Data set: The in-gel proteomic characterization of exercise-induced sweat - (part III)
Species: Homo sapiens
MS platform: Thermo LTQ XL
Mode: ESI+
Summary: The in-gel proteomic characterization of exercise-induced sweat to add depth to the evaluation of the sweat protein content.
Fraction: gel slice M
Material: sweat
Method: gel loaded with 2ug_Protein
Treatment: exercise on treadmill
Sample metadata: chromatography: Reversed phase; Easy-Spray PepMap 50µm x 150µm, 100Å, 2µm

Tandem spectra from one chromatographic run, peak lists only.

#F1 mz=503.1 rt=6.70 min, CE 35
<masses>221.0 265.0 281.1 298.2 298.9 341.0 415.0 457.1 459.1 467.1 484.9 485.8 502.7</masses>
<heights>7.9 2.0 100.0 2.9 5.1 11.4 25.0 4.3 3.8 5.5 40.9 2.3 8.7</heights>

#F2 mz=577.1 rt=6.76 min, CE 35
<masses>207.1 221.1 265.3 267.1 268.7 281.1 298.7 327.2 355.2 401.1 404.9 415.1 488.9 494.0 504.1 517.0 517.8 519.1 522.8 530.1 531.0 531.9 534.0 536.3 538.5 540.9 542.1 548.6 556.9 558.8 560.1 561.9 567.0 567.6 576.7</masses>
<heights>3.5 22.5 4.9 10.3 4.0 23.9 2.3 3.2 28.0 7.2 2.8 17.8 14.4 3.4 3.7 3.7 2.6 2.6 2.5 2.7 15.5 2.1 2.6 4.4 2.1 16.3 2.0 9.3 6.6 100.0 5.6 2.6 2.0 2.6 10.0</heights>

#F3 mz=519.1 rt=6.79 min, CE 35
<masses>281.1 298.7 341.2 406.3 415.1 424.6 455.1 472.9 474.5 475.2 481.8 482.7 483.4 487.3 491.0 492.0 494.2 500.4 501.0 502.5 503.3 508.0 509.9 510.6 518.9</masses>
<heights>64.9 6.1 2.1 2.3 5.1 4.2 3.4 9.8 8.9 5.0 3.2 7.2 2.3 5.3 9.9 3.3 2.1 16.5 100.0 9.0 30.7 5.9 2.2 2.4 10.2</heights>

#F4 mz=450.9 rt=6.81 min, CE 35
<masses>370.9 405.1 406.3 407.1 415.0 423.1 432.2 432.9 451.0</masses>
<heights>2.0 2.7 2.0 2.3 23.2 2.6 22.0 100.0 8.2</heights>

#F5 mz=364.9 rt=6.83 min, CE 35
<masses>318.6 319.2 320.9 336.9 339.0 346.2 347.0 355.6 364.9</masses>
<heights>2.0 2.7 5.9 3.5 2.2 24.0 100.0 2.5 18.3</heights>

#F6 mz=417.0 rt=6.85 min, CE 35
<masses>278.6 328.1 329.2 330.1 331.0 347.9 373.0 375.1 377.3 387.5 391.1 396.2 400.9 402.1 403.1</masses>
<heights>2.1 3.1 9.0 19.3 4.9 2.2 5.7 2.4 2.7 2.0 4.8 2.3 100.0 3.7 12.0</heights>

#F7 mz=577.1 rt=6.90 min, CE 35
<masses>221.1 235.3 249.1 265.2 267.0 281.0 285.0 295.2 298.5 355.0 401.1 402.9 405.1 415.1 429.2 440.1 485.8 487.3 489.0 491.1 502.9 512.9 519.1 523.3 531.2 534.0 540.6 547.2 548.9 555.2 558.3 558.9 559.9 560.6 561.9 576.9</masses>
<heights>64.5 2.5 5.6 2.7 19.2 35.1 6.5 4.3 6.1 100.0 13.1 2.7 2.7 34.4 2.7 3.5 2.5 2.5 15.0 3.0 2.8 7.2 3.4 3.8 6.7 2.7 9.9 5.1 5.5 3.1 21.5 72.8 4.6 6.4 3.9 40.6</heights>

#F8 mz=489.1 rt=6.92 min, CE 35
<masses>265.0 399.1 400.9 418.7 471.1 473.1</masses>
<heights>2.8 2.9 100.0 2.7 17.7 3.4</heights>

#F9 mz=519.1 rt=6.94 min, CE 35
<masses>281.1 298.5 338.1 356.1 390.6 396.8 407.2 415.1 423.2 435.0 445.2 450.8 455.0 455.9 458.2 460.9 464.9 471.1 473.3 475.0 482.5 483.2 488.1 490.2 491.0 492.9 495.4 500.4 501.1 502.3 502.9 503.5 519.1</masses>
<heights>100.0 12.8 2.0 2.3 2.1 3.1 2.2 2.9 2.9 2.1 4.4 3.6 2.1 3.9 2.8 2.8 2.8 3.6 7.7 5.3 6.3 4.8 2.4 5.0 6.8 3.4 3.6 28.5 92.1 10.8 50.5 4.1 9.6</heights>

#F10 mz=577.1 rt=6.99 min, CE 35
<masses>190.9 221.1 225.1 249.1 264.9 267.1 281.2 284.9 298.2 298.8 341.0 354.5 355.2 415.1 417.0 444.4 446.7 465.3 486.1 487.2 488.6 489.2 511.0 512.9 515.3 521.1 528.1 531.0 541.1 541.7 549.5 558.7 560.8 565.2 567.8 576.8</masses>
<heights>4.8 93.7 3.4 7.3 6.4 37.6 80.2 7.8 5.3 8.0 7.0 15.1 100.0 46.9 3.4 3.9 9.8 3.4 3.5 3.6 13.0 10.8 4.1 4.0 9.2 5.4 7.4 12.4 13.5 8.9 6.2 65.3 8.5 11.3 12.3 41.6</heights>

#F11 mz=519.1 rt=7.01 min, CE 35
<masses>267.2 281.0 298.6 349.3 389.1 395.1 406.9 416.7 430.8 438.9 454.9 455.8 472.8 474.9 477.2 483.1 484.1 494.2 499.4 501.0 502.6 503.2 504.6 506.9 509.6 519.1</masses>
<heights>2.2 68.1 11.7 2.0 6.8 4.1 2.4 2.1 5.0 2.5 12.8 2.4 15.6 8.8 2.5 16.2 3.2 6.4 6.4 100.0 17.9 27.6 9.3 7.7 8.2 3.9</heights>

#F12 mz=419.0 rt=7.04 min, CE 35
<masses>328.0 329.0 330.0 331.1 346.8 348.1 359.8 372.3 373.4 374.8 382.9 391.0 400.5 401.1 402.5 403.1 409.9 418.7 419.3</masses>
<heights>6.8 11.8 23.1 4.6 2.1 2.6 2.6 3.0 2.2 4.6 4.2 7.4 27.4 100.0 3.7 12.6 2.1 5.8 4.3</heights>

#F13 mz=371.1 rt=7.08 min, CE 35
<masses>129.0 147.0 259.1 281.2 282.1 283.2 327.1 353.0 355.1 370.9</masses>
<heights>3.3 3.5 2.4 3.0 4.4 3.4 2.1 47.4 100.0 6.4</heights>

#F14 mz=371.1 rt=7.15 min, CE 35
<masses>129.1 147.0 259.3 282.1 283.1 324.9 327.0 342.9 352.9 355.1 361.8 370.8</masses>
<heights>3.6 3.3 3.2 4.8 3.9 2.2 2.6 2.1 52.4 100.0 2.9 7.8</heights>

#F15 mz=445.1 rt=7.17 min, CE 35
<masses>341.1 427.0 429.0 445.1</masses>
<heights>18.4 24.0 100.0 3.0</heights>

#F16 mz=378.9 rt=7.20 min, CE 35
<masses>285.0 307.0 334.3 335.2 342.8 349.1 350.7 352.5 355.4 359.2 360.2 361.0 361.9 365.2 366.5 368.5 369.7 376.9 379.0</masses>
<heights>2.4 2.2 2.2 7.9 11.1 2.8 4.8 3.8 3.9 7.8 42.5 100.0 3.1 4.5 4.3 6.1 11.4 2.4 11.5</heights>

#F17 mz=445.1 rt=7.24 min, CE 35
<masses>341.1 417.1 427.0 429.1 435.7 444.8</masses>
<heights>18.4 3.7 24.4 100.0 3.6 4.7</heights>

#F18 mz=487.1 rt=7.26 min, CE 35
<masses>199.0 205.0 217.1 249.1 265.0 267.1 281.3 283.0 308.9 311.0 325.1 329.1 339.1 374.1 383.0 384.1 397.1 399.2 400.1 413.2 441.2 443.1 451.3 459.0 459.7 467.2 468.5 469.1 470.2 470.9 471.5 475.1 477.2 477.8 483.3 486.9</masses>
<heights>3.0 4.5 23.8 11.0 56.5 3.1 2.4 14.7 4.9 2.7 15.9 22.0 2.4 2.1 10.3 2.2 10.8 100.0 3.5 2.8 4.1 3.1 3.1 4.2 2.3 2.4 9.0 40.3 4.0 4.4 3.1 2.7 3.7 12.6 2.2 12.2</heights>

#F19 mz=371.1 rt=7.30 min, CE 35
<masses>129.1 147.0 259.1 282.1 283.2 325.1 327.0 353.0 355.1 361.2 361.9 371.0</masses>
<heights>3.0 2.5 3.2 4.1 2.5 2.5 3.6 45.2 100.0 2.7 3.6 6.2</heights>

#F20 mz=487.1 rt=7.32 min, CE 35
<masses>198.9 205.2 217.0 249.1 265.1 267.2 281.1 283.0 309.0 325.1 329.1 339.1 343.1 383.1 397.1 399.0 400.1 441.1 443.0 451.1 459.1 460.4 464.4 468.8 469.8 471.2 472.3 477.4 478.0 480.5 486.8</masses>
<heights>2.4 3.2 18.0 13.4 41.9 7.1 3.0 10.0 6.4 15.9 21.5 3.5 4.9 7.2 5.3 100.0 4.8 2.5 4.8 3.2 3.8 2.4 3.7 27.4 3.1 5.3 2.5 10.5 6.0 2.1 12.6</heights>

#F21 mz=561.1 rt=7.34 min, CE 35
<masses>251.0 307.2 323.1 339.1 356.9 399.1 473.2 524.7 537.2 542.7 543.9 552.1 556.4 560.9</masses>
<heights>6.3 4.5 9.2 100.0 5.7 4.7 9.7 5.5 2.3 19.0 4.6 8.8 2.1 4.4</heights>

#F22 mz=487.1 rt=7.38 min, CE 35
<masses>217.1 244.8 249.0 265.1 267.0 281.1 283.1 309.1 325.2 329.0 339.0 343.0 383.2 397.2 399.1 400.2 443.0 460.1 464.6 465.6 468.3 469.0 471.1 472.2 478.1 487.0</masses>
<heights>16.3 2.4 14.1 45.7 7.2 2.5 8.4 5.4 9.0 17.4 2.4 4.3 4.4 13.3 100.0 2.7 2.0 2.1 3.3 5.7 3.8 21.5 4.5 2.6 5.3 5.0</heights>

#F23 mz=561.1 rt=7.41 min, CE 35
<masses>250.9 307.0 323.1 339.0 357.0 399.1 473.2 538.6 540.4 542.8 545.0 552.1 560.9</masses>
<heights>4.8 3.6 10.2 100.0 4.6 7.5 4.9 3.5 2.3 13.6 2.7 3.0 4.1</heights>

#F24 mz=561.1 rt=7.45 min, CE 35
<masses>251.0 307.2 323.1 339.1 356.8 399.1 473.2 542.7 543.4 546.4 548.4 551.7 560.8</masses>
<heights>5.4 3.4 11.7 100.0 5.2 10.1 3.5 12.4 6.3 3.0 3.0 3.3 5.7</heights>

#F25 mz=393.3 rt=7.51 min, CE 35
<masses>134.2 259.3 281.4 331.3 337.2 346.8 348.5 349.1 356.7 365.2 371.3 374.5 375.1 376.1 379.6 383.4 384.3</masses>
<heights>3.6 15.5 2.8 2.1 4.4 6.8 2.8 2.5 3.2 3.0 4.6 19.2 100.0 5.8 2.5 10.8 5.4</heights>

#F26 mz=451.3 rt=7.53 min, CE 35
<masses>208.9 226.9 285.1 323.5 339.1 357.0 377.0 378.1 380.9 388.7 404.3 406.9 409.1 410.2 411.0 413.9 415.1 417.0 423.1 425.2 428.0 429.8 430.8 432.9 433.7 434.5 437.3 440.3 442.0 442.6 447.1 449.0 451.0</masses>
<heights>17.3 36.0 5.2 3.2 43.8 7.6 2.9 4.8 3.8 3.8 8.7 2.2 3.6 2.4 5.6 2.1 2.6 7.1 5.5 2.3 4.9 3.1 2.6 100.0 9.5 2.7 2.3 9.6 31.3 5.8 2.3 6.3 7.5</heights>

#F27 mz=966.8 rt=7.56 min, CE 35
<masses>684.9 724.9 758.9 779.0 796.1 834.9 836.8 852.1 853.0 854.9 868.8 872.1 872.9 890.0 890.6 891.6 931.0 948.6</masses>
<heights>3.0 3.7 3.7 16.2 4.9 3.9 8.1 2.8 10.7 5.4 2.9 13.8 100.0 2.1 4.4 3.6 9.9 7.1</heights>

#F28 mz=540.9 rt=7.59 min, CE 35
<masses>445.9 447.0 522.8 523.9 540.5</masses>
<heights>15.1 2.4 100.0 11.7 11.7</heights>

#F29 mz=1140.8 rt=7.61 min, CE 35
<masses>641.0 836.2 881.1 913.0 916.7 952.4 954.9 975.1 990.7 1008.6 1027.0 1028.4 1045.4 1046.7 1055.9 1064.1 1064.8 1065.5 1080.9 1082.0 1083.0 1083.6 1087.1 1104.9 1121.1 1121.9 1122.8</masses>
<heights>2.7 3.1 5.1 8.0 9.6 15.8 3.2 3.5 17.1 16.6 3.6 6.5 5.8 100.0 8.7 9.1 11.1 5.8 4.1 4.9 2.4 5.8 3.8 8.0 6.5 3.6 8.9</heights>

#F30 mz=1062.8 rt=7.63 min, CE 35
<masses>798.4 802.8 820.7 874.1 874.9 931.0 948.8 967.1 968.7 986.7 987.3 1004.5 1022.5</masses>
<heights>2.1 3.9 2.1 5.0 21.6 4.9 7.0 3.1 100.0 2.5 4.5 2.0 2.0</heights>

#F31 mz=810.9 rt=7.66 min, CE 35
<masses>715.8 716.9 774.7 791.9 792.8 809.3 810.7</masses>
<heights>3.1 11.2 2.4 73.4 100.0 5.4 10.9</heights>

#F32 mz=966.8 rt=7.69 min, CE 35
<masses>740.6 758.8 779.0 796.5 834.7 852.5 854.7 872.2 872.9 890.2 891.0 907.2 930.7 948.9</masses>
<heights>2.5 3.1 11.4 4.2 8.7 7.5 2.6 25.3 100.0 10.6 4.1 2.1 5.1 6.2</heights>

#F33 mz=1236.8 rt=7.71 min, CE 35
<masses>916.6 976.7 991.0 991.8 993.0 1008.8 1009.4 1010.9 1028.4 1046.9 1048.9 1066.6 1067.5 1070.9 1082.9 1083.9 1086.7 1088.8 1091.0 1103.8 1104.8 1121.7 1122.4 1123.2 1125.7 1142.1 1142.9 1160.3 1161.0 1162.1 1164.0 1177.2 1178.5 1189.7 1236.5</masses>
<heights>2.3 10.1 3.8 3.6 3.9 2.6 3.7 8.0 8.1 2.6 25.7 7.3 2.5 3.3 4.1 2.2 8.3 4.5 2.1 3.3 13.9 10.1 10.7 6.1 5.8 26.6 100.0 10.6 15.0 2.7 2.9 5.8 2.9 2.8 8.2</heights>

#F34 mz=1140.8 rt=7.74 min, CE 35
<masses>743.1 859.2 869.1 881.0 932.8 951.6 952.8 970.6 971.4 972.9 974.9 990.9 1008.6 1009.3 1010.7 1026.7 1028.8 1044.7 1045.9 1046.8 1086.1 1086.7 1103.6 1104.7 1123.0</masses>
<heights>2.7 2.4 2.7 2.7 3.0 2.8 13.6 3.9 2.0 5.1 6.9 30.6 8.1 15.3 3.2 18.6 2.1 21.2 24.0 100.0 10.3 10.9 6.6 5.6 3.4</heights>

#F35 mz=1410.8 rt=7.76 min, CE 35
<masses>730.1 798.9 936.2 982.6 1028.8 1067.6 1075.4 1092.3 1093.3 1110.7 1150.4 1221.5 1222.8 1235.7 1240.7 1241.5 1245.0 1274.7 1295.9 1296.8 1314.5 1315.8 1316.7 1330.8 1334.4 1335.2 1353.4 1391.7 1392.5</masses>
<heights>2.7 3.3 14.9 6.4 4.1 2.3 6.9 2.2 2.7 3.8 7.2 12.9 41.9 2.3 7.7 5.6 11.5 11.7 18.9 15.3 11.6 77.5 100.0 5.2 13.2 17.5 4.9 3.1 7.1</heights>

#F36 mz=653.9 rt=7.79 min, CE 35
<masses>464.9 469.0 482.8 497.0 523.2 538.0 539.2 540.0 541.2 549.5 556.4 557.6 558.9 560.2 574.5 576.8 577.7 580.9 588.4 606.9 630.6 634.8 635.8 637.9</masses>
<heights>12.7 19.6 7.2 13.3 20.7 4.5 63.0 100.0 14.7 8.9 28.4 4.1 85.6 28.2 7.8 29.6 18.5 3.3 6.5 10.8 10.3 35.4 6.3 5.3</heights>

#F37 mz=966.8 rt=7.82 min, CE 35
<masses>706.9 741.1 778.9 834.7 852.9 854.3 855.0 872.0 872.7 890.3 890.9 930.8 948.7</masses>
<heights>2.3 3.7 18.6 6.2 11.6 2.3 6.4 7.8 100.0 2.5 4.8 6.7 5.6</heights>

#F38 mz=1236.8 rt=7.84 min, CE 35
<masses>861.8 940.3 977.0 987.1 991.1 992.9 994.8 995.9 1008.9 1028.2 1048.2 1048.8 1050.8 1070.9 1085.7 1086.7 1089.0 1104.7 1121.8 1122.9 1140.0 1142.1 1142.8 1159.0 1159.9 1160.8 1171.2 1178.4 1179.9 1208.2 1216.1 1216.8 1219.3 1235.0</masses>
<heights>2.3 2.0 22.5 4.7 10.0 2.8 5.5 5.0 9.4 2.3 15.9 17.5 7.1 17.4 2.2 6.5 11.0 14.7 16.8 68.1 7.4 15.9 100.0 3.2 10.1 26.3 2.1 2.7 2.8 3.4 2.0 4.2 7.4 2.7</heights>

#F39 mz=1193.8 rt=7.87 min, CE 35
<masses>859.0 889.0 904.0 933.8 951.1 975.3 986.1 1005.9 1015.9 1039.6 1079.0 1080.1 1098.6 1099.9 1117.0 1118.4 1128.3 1146.9 1153.7 1173.7</masses>
<heights>9.5 4.0 11.0 7.1 3.6 9.4 4.0 9.2 10.3 3.2 18.6 8.1 60.7 100.0 4.8 5.8 8.5 14.8 4.8 27.2</heights>

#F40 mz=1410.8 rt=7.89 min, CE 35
<masses>704.9 1002.6 1107.9 1127.8 1128.9 1130.3 1150.7 1168.4 1180.4 1188.8 1221.8 1222.8 1223.8 1240.4 1258.5 1263.0 1272.6 1295.6 1296.5 1301.3 1314.9 1315.8 1316.7 1334.4 1335.4 1352.5 1353.2 1355.5 1361.7 1391.6 1410.5</masses>
<heights>2.2 2.8 3.6 6.5 2.4 3.5 6.9 5.4 2.9 2.5 19.9 16.5 4.1 2.1 6.7 8.5 9.6 8.0 17.8 2.4 9.3 18.5 100.0 16.4 2.6 3.3 6.9 5.5 2.7 11.0 4.1</heights>
